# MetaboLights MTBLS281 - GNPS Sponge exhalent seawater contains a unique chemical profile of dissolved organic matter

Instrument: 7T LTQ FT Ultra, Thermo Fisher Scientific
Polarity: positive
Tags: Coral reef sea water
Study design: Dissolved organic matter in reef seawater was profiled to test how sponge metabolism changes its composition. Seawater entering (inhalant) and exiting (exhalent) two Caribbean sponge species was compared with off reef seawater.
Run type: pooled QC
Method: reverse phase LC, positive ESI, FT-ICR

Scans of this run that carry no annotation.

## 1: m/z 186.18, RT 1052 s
- Strong: 111.9974	113.1165	113.9663	125.9701	143.9808	167.9973
- Medium: 127.1521	128.9693	129.9999	138.0555	140.0465
- Weak: 59.9624	85.9702	109.9276	142.0338	154.8956	158.0299	169.0298

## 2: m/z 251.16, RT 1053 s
- Strong: 233.1426
- Medium: 187.0159	191.1093	205.1116	207.0693	215.0708	223.1434
- Weak: 122.9425	147.1669	151.0928	159.1220	173.0048	176.9992	189.1230	193.2239	201.0661	209.0261	234.1240

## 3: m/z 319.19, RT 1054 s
- Strong: 301.1435
- Medium: 254.9555	259.1849	273.2020	283.0862	287.1913
- Weak: 217.0014	263.1694	275.2473	291.1668

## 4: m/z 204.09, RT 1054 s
- Strong: 125.9670	167.9047	186.0033
- Medium: 138.0750	144.0484	162.0844	176.0477
- Weak: 158.2060	187.0238

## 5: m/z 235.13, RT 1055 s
- Strong: 179.1382	217.0476
- Medium: 107.0359	150.9778	165.1193	175.1158	176.9689	189.0242	191.0579	193.0561	198.9970	207.1515
- Weak: 123.0306	134.9706	149.0448	160.9292	173.1348	203.0365

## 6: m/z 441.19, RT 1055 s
- Strong: 423.0753
- Medium: 359.1766	369.2875	377.2025	381.1274	395.1240	396.0963	397.3178	405.1912	413.0380	422.3036	424.0724
- Weak: 186.1401	285.1918	295.1630	296.1933	313.1855	314.1275	323.1171	361.0879	377.9658	379.2617	387.2549	398.1614

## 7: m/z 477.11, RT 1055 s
- Strong: 458.2044	459.1204
- Medium: 330.9987	349.2442	397.1746	413.0407	414.0825	415.2445	417.1020	423.0835	430.2545	431.0903	432.1611	439.9833	441.1165
- Weak: 313.2347	350.2319	405.1111	460.1349

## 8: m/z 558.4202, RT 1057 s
- Strong: 540.3219	541.1953
- Medium: 290.8774	431.3763	512.2736	522.1501	539.7722
- Weak: 481.4016	495.0489	495.5856	514.4781	515.0331	523.3255

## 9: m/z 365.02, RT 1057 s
- Strong: 124.9467	347.0988
- Medium: 106.9951	202.0742	219.9117	237.0076	248.1166	305.0574	306.9718	319.0369	320.0411	322.9250	328.9943	346.2230
- Weak: 195.0245	264.9106	301.1704	303.1522	318.1833	328.0724	348.1376

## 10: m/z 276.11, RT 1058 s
- Strong: 230.0735	258.0558
- Medium: 138.0684	149.0614	185.9567	191.2224	192.0690	202.0084	205.0019	216.1486	217.9706	232.1909	234.2350	248.1537	257.2011	259.0104
- Weak: 163.1399	174.1838	206.0123	214.1390	219.1687	219.9962	234.9595	240.0683

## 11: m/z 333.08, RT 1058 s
- Strong: 315.1077
- Medium: 259.1646	269.2171	271.1307	273.1592	286.9890	289.1815	297.1743	301.0411	305.0678	314.2023
- Weak: 241.1914	291.0591

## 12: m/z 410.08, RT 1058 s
- Strong: 364.9774	391.1859	392.1343	393.0617
- Medium: 313.0530	329.2995	345.2580	347.0081	348.8503	363.8981	366.0592	367.0162	373.0817	374.1930	379.1039	382.1862
- Weak: 235.1347	266.8557	274.9394	282.1143	306.3332	324.3069	325.1888	337.3009	346.3705	351.0327	352.8812	363.0909	374.7740	375.3446
